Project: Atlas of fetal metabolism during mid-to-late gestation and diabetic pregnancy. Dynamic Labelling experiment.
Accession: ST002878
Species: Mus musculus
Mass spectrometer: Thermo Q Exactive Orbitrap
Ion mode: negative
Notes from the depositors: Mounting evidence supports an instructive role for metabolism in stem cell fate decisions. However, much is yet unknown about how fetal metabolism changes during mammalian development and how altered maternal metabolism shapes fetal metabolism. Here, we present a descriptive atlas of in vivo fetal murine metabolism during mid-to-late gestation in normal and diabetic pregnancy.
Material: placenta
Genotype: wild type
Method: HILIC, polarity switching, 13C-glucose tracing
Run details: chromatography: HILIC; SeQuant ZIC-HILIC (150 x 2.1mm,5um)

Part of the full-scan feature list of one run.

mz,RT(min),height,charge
210.112,0.43,8.9e3,-
95.024,0.43,8.7e3,-
122.961,0.49,1.6e4,-
215.091,0.49,1.0e4,-
82.040,0.49,9.5e3,-
313.014,0.54,9.3e3,-
136.890,0.59,1.5e4,-
820.716,0.59,1.2e4,-
661.768,0.59,9.4e3,-
149.977,0.59,8.6e3,-
235.180,0.59,8.4e3,-
906.684,0.65,1.6e4,-
248.894,0.71,6.9e4,-
401.854,0.71,2.3e4,-
816.708,0.71,1.6e4,-
140.932,0.71,1.5e4,-
608.787,0.71,1.5e4,-
873.698,0.71,1.1e4,-
140.983,0.71,8.5e3,-
220.917,0.76,1.9e4,-
714.751,0.76,1.8e4,-
158.943,0.76,1.7e4,-
767.733,0.76,1.4e4,-
229.918,0.76,1.3e4,-
234.157,0.76,7.4e3,-
710.745,0.82,1.9e4,-
747.737,0.82,1.7e4,-
670.753,0.82,1.4e4,-
297.887,0.82,1.2e4,-
76.958,0.82,1.2e4,-
191.922,0.82,1.1e4,-
344.848,0.82,1.1e4,-
410.820,0.82,8.8e3,-
99.956,0.82,8.0e3,-
100.003,0.82,7.6e3,-
286.890,0.87,1.3e5,-
288.887,0.87,5.3e4,-
182.922,0.87,4.2e4,-
354.858,0.87,3.8e4,-
498.817,0.87,3.4e4,-
329.976,0.87,1.1e4,-
120.947,0.87,1.1e4,-
926.680,0.87,1.0e4,-
882.681,0.87,8.6e3,-
85.958,0.87,8.5e3,-
352.861,0.93,1.1e5,-
392.853,0.93,8.9e4,-
458.825,0.93,5.6e4,-
189.925,0.93,2.9e4,-
92.927,0.93,2.9e4,-
564.789,0.93,2.4e4,-
335.882,0.93,2.3e4,-
94.924,0.93,2.1e4,-
369.968,0.93,1.2e4,-
96.968,0.93,9.9e3,-
240.881,0.93,9.6e3,-
475.932,0.93,8.4e3,-
95.024,0.93,7.8e3,-
180.925,0.98,1.3e5,-
295.890,0.98,3.5e4,-
83.961,0.98,2.6e4,-
460.821,0.98,2.0e4,-
224.012,0.98,1.7e4,-
604.781,0.98,1.5e4,-
555.805,0.98,1.3e4,-
304.855,0.98,1.0e4,-
198.891,0.98,9.8e3,-
715.751,0.98,9.5e3,-
246.056,1.04,6.3e4,-
118.950,1.04,2.7e4,-
394.850,1.04,2.7e4,-
248.053,1.04,2.6e4,-
776.717,1.04,1.9e4,-
227.056,1.04,1.1e4,-
238.884,1.04,1.0e4,-
185.963,1.04,1.0e4,-
210.112,1.04,8.7e3,-
118.898,1.04,7.5e3,-
196.064,1.09,3.0e4,-
74.960,1.09,2.5e4,-
417.178,1.09,1.3e4,-
500.814,1.09,1.1e4,-
100.039,1.09,1.0e4,-
125.899,1.09,8.8e3,-
211.133,1.09,8.4e3,-
435.940,1.09,8.3e3,-
262.144,1.09,7.8e3,-
126.933,1.09,7.3e3,-
145.086,1.20,8.2e3,-
194.982,1.26,8.6e3,-
193.049,1.26,8.0e3,-
726.744,1.31,1.0e4,-
169.052,1.31,9.2e3,-
813.280,1.31,8.9e3,-
833.276,1.31,8.8e3,-
166.046,1.37,2.7e4,-
166.062,1.37,1.0e4,-
92.024,1.37,9.6e3,-
646.782,1.37,8.7e3,-
359.869,1.42,1.1e4,-
907.801,1.42,1.0e4,-
799.724,1.42,8.4e3,-
155.034,1.42,7.1e3,-
653.299,1.54,8.8e4,-
774.540,1.64,1.1e5,-
569.267,1.64,1.1e5,-
249.149,1.64,1.0e5,-
236.105,1.64,4.5e4,-
183.138,1.70,8.4e4,-
169.122,1.70,6.9e4,-
199.133,1.70,6.7e4,-
140.070,1.75,7.1e4,-
826.558,1.75,6.4e4,-
143.070,1.79,1.2e5,-
185.117,1.79,1.1e5,-
141.091,1.79,1.1e5,-
139.111,1.79,9.2e4,-
107.035,1.79,8.3e4,-
134.893,1.79,7.5e4,-
125.096,1.79,5.3e4,-
156.101,1.84,1.3e5,-
145.085,1.84,9.9e4,-
208.133,1.84,8.3e4,-
169.086,1.84,7.2e4,-
167.053,1.84,4.2e4,-
93.619,1.84,3.8e4,-
227.128,1.84,3.5e4,-
149.008,1.89,1.2e5,-
616.469,1.89,1.2e5,-
196.133,1.89,7.3e4,-
187.096,1.89,7.2e4,-
187.133,1.89,6.0e4,-
215.092,1.89,4.9e4,-
184.133,1.94,1.4e5,-
157.086,1.94,1.2e5,-
155.070,1.94,1.1e5,-
151.039,1.94,7.7e4,-
142.122,1.94,6.5e4,-
153.091,1.94,6.3e4,-
199.096,1.94,6.0e4,-
99.044,1.94,5.8e4,-
483.114,2.00,1.3e5,-
184.097,2.00,1.0e5,-
381.203,2.00,7.5e4,-
173.117,2.00,6.5e4,-
271.227,2.00,4.9e4,-
221.154,2.00,2.6e4,-
185.081,2.04,8.5e4,-
226.107,2.04,7.5e4,-
107.049,2.04,7.3e4,-
347.222,2.04,5.8e4,-
216.123,2.04,5.8e4,-
138.018,2.04,5.0e4,-
145.122,2.04,4.7e4,-
201.076,2.04,4.3e4,-
187.060,2.04,4.0e4,-
125.059,2.04,3.7e4,-
199.060,2.04,3.7e4,-
166.059,2.04,3.0e4,-
208.060,2.10,1.1e5,-
152.070,2.10,8.8e4,-
156.065,2.10,8.1e4,-
188.034,2.10,7.2e4,-
209.090,2.10,6.6e4,-
201.112,2.10,6.5e4,-
451.088,2.10,5.3e4,-
158.117,2.10,3.8e4,-
173.044,2.10,3.1e4,-
223.074,2.10,2.1e4,-
113.023,2.10,1.9e4,-
612.794,2.15,1.4e5,-
138.055,2.15,1.3e5,-
506.830,2.15,1.3e5,-
824.723,2.15,9.9e4,-
144.044,2.15,9.4e4,-
347.884,2.15,9.2e4,-
546.823,2.15,8.4e4,-
194.905,2.15,8.3e4,-
367.881,2.15,7.9e4,-
343.895,2.15,7.6e4,-
930.687,2.15,6.6e4,-
718.759,2.15,6.4e4,-
99.924,2.15,4.5e4,-
449.859,2.15,4.0e4,-
758.751,2.15,3.9e4,-
489.852,2.15,2.8e4,-
94.992,2.15,2.8e4,-
117.927,2.15,2.5e4,-
96.959,2.15,2.4e4,-
632.791,2.15,2.4e4,-
579.808,2.15,2.4e4,-
559.812,2.15,2.4e4,-
970.679,2.15,1.9e4,-
555.823,2.15,1.7e4,-
392.853,2.20,6.2e4,-
652.787,2.20,5.0e4,-
458.825,2.20,4.5e4,-
166.060,2.20,3.8e4,-
141.922,2.20,3.3e4,-
456.833,2.20,2.7e4,-
210.080,2.20,2.7e4,-
188.070,2.20,2.6e4,-
120.055,2.20,2.3e4,-
130.040,2.20,2.1e4,-
118.049,2.20,1.9e4,-
229.934,2.20,1.8e4,-
564.789,2.20,1.6e4,-
182.987,2.20,1.3e4,-
710.745,2.20,1.2e4,-
136.941,2.20,1.1e4,-
286.890,2.26,7.3e4,-
109.028,2.26,7.0e4,-
179.010,2.26,4.3e4,-
205.047,2.26,3.7e4,-
498.817,2.26,2.2e4,-
96.968,2.26,1.9e4,-
121.050,2.26,1.9e4,-
118.040,2.26,1.7e4,-
460.822,2.26,1.5e4,-
125.023,2.26,1.3e4,-
166.062,2.26,1.3e4,-
435.940,2.26,1.2e4,-
116.919,2.26,1.0e4,-
297.046,2.26,9.8e3,-
194.012,2.31,9.6e4,-
352.861,2.31,6.9e4,-
180.925,2.31,6.5e4,-
196.064,2.31,3.8e4,-
248.894,2.31,3.8e4,-
248.053,2.31,3.5e4,-
74.989,2.31,3.5e4,-
629.902,2.31,3.4e4,-
288.887,2.31,2.5e4,-
383.888,2.31,2.4e4,-
354.858,2.31,2.3e4,-
295.890,2.31,2.2e4,-
224.012,2.31,2.1e4,-
231.076,2.31,2.1e4,-
250.144,2.31,2.0e4,-
394.850,2.31,1.9e4,-
74.960,2.31,1.6e4,-
94.924,2.31,1.5e4,-
384.875,2.31,1.2e4,-
336.899,2.31,1.1e4,-
246.897,2.37,1.2e5,-
246.056,2.37,8.6e4,-
92.927,2.37,1.8e4,-
118.950,2.37,1.8e4,-
132.866,2.37,1.8e4,-
83.961,2.37,1.5e4,-
112.050,2.37,1.3e4,-
369.968,2.37,1.3e4,-
163.111,2.37,1.1e4,-
220.917,2.37,1.1e4,-
108.044,2.37,9.9e3,-
134.864,2.37,9.8e3,-
337.201,2.37,8.9e3,-
202.050,2.42,1.0e5,-
152.985,2.42,6.3e4,-
177.021,2.42,3.0e4,-
182.922,2.42,2.1e4,-
203.018,2.42,2.0e4,-
417.178,2.42,1.9e4,-
329.976,2.42,1.4e4,-
96.983,2.42,1.0e4,-
734.733,2.42,9.4e3,-
114.935,2.48,5.3e4,-
127.050,2.48,2.3e4,-
124.990,2.48,2.1e4,-
107.024,2.48,1.6e4,-
125.899,2.48,1.4e4,-
188.001,2.53,1.0e5,-
123.055,2.53,2.6e4,-
252.087,2.53,2.3e4,-
120.995,2.53,1.3e4,-
207.049,2.53,8.6e3,-
225.076,2.53,7.7e3,-
198.040,2.59,1.7e4,-
205.034,2.59,1.5e4,-
118.003,2.59,1.4e4,-
580.810,2.59,1.2e4,-
307.165,2.59,1.1e4,-
213.148,2.59,8.8e3,-
156.951,2.59,8.1e3,-
164.985,2.65,6.1e4,-
133.990,2.65,4.5e4,-
241.082,2.65,1.6e4,-
143.045,2.65,1.4e4,-
434.854,2.65,1.2e4,-
226.047,2.70,2.5e4,-
355.871,2.70,1.2e4,-
277.184,2.70,1.2e4,-
158.060,2.70,1.2e4,-
248.079,2.76,1.2e4,-
291.199,2.76,1.2e4,-
441.862,2.76,8.6e3,-
132.011,2.82,1.1e5,-
151.050,2.82,1.0e5,-
125.034,2.82,9.4e4,-
136.990,2.82,2.8e4,-
695.873,2.82,2.1e4,-
81.044,2.82,1.4e4,-
242.175,2.82,1.0e4,-
197.092,2.82,8.1e3,-
90.017,2.87,1.2e5,-
179.034,2.87,3.3e4,-
384.893,2.87,3.1e4,-
154.997,2.87,2.9e4,-
318.921,2.87,2.6e4,-
208.027,2.87,2.0e4,-
136.006,2.87,1.7e4,-
122.023,2.87,1.5e4,-
225.087,2.87,1.2e4,-
163.017,2.87,1.1e4,-
305.215,2.87,1.0e4,-
189.033,2.93,1.2e5,1
155.045,2.93,6.4e4,-
154.946,2.93,6.3e4,-
113.034,2.93,5.1e4,-
290.028,2.93,3.6e4,-
168.998,2.93,3.2e4,-
325.106,2.93,2.4e4,-
180.040,2.93,1.6e4,-
211.015,2.93,1.5e4,-
188.055,2.93,1.5e4,-
111.055,2.93,1.5e4,-
232.924,2.93,1.4e4,-
153.993,2.93,1.4e4,-
177.039,2.93,1.3e4,-
596.821,2.93,1.2e4,-
281.088,2.93,1.2e4,-
172.060,2.93,1.1e4,-
147.048,2.93,1.1e4,-
158.117,2.93,1.0e4,-
375.868,2.93,9.4e3,-
227.128,2.93,8.9e3,-
172.957,2.99,8.3e4,-
180.032,2.99,5.4e4,-
483.945,2.99,5.3e4,-
193.081,2.99,4.3e4,-
523.938,2.99,3.8e4,-
146.081,2.99,2.3e4,-
150.987,2.99,2.2e4,-
149.055,2.99,2.1e4,-
163.070,2.99,2.0e4,-
195.032,2.99,1.5e4,-
121.064,2.99,1.4e4,-
173.092,2.99,1.4e4,-
144.029,2.99,1.3e4,-
490.857,2.99,1.1e4,-
218.091,2.99,9.4e3,-
173.956,2.99,8.2e3,-
474.846,2.99,8.2e3,-
88.039,3.04,8.0e4,-
350.869,3.04,4.4e4,-
119.049,3.04,2.9e4,-
262.066,3.04,2.1e4,-
153.018,3.04,2.0e4,-
293.898,3.04,1.3e4,-
284.088,3.04,1.2e4,-
94.976,3.04,1.0e4,-
216.087,3.04,9.5e3,-
160.060,3.10,1.3e5,1
238.086,3.10,5.1e4,1
227.066,3.10,4.2e4,-
187.999,3.10,3.8e4,-
133.049,3.10,2.9e4,-
203.102,3.10,1.6e4,-
164.001,3.10,1.5e4,-
466.966,3.10,1.4e4,-
110.035,3.10,1.3e4,-
309.112,3.10,1.3e4,-
139.050,3.10,1.1e4,-
184.060,3.10,1.1e4,-
124.006,3.10,1.0e4,-
135.028,3.10,1.0e4,-
78.965,3.10,8.8e3,-
95.984,3.10,8.1e3,-
149.045,3.16,3.9e4,-
189.003,3.16,3.7e4,-
114.018,3.16,1.9e4,-
82.028,3.16,1.8e4,-
194.096,3.16,1.6e4,-
174.055,3.16,1.6e4,-
185.056,3.16,1.2e4,-
150.022,3.16,1.1e4,-
261.950,3.16,1.1e4,-
107.043,3.16,1.1e4,-
169.060,3.16,9.8e3,-
100.003,3.16,9.0e3,-
129.018,3.21,7.2e4,-
159.028,3.21,4.8e4,-
212.957,3.21,3.5e4,-
146.985,3.21,2.7e4,-
126.904,3.21,2.4e4,-
255.088,3.21,2.1e4,-
339.199,3.21,2.0e4,-
215.128,3.21,1.4e4,-
178.017,3.27,9.6e4,-
135.044,3.27,6.6e4,-
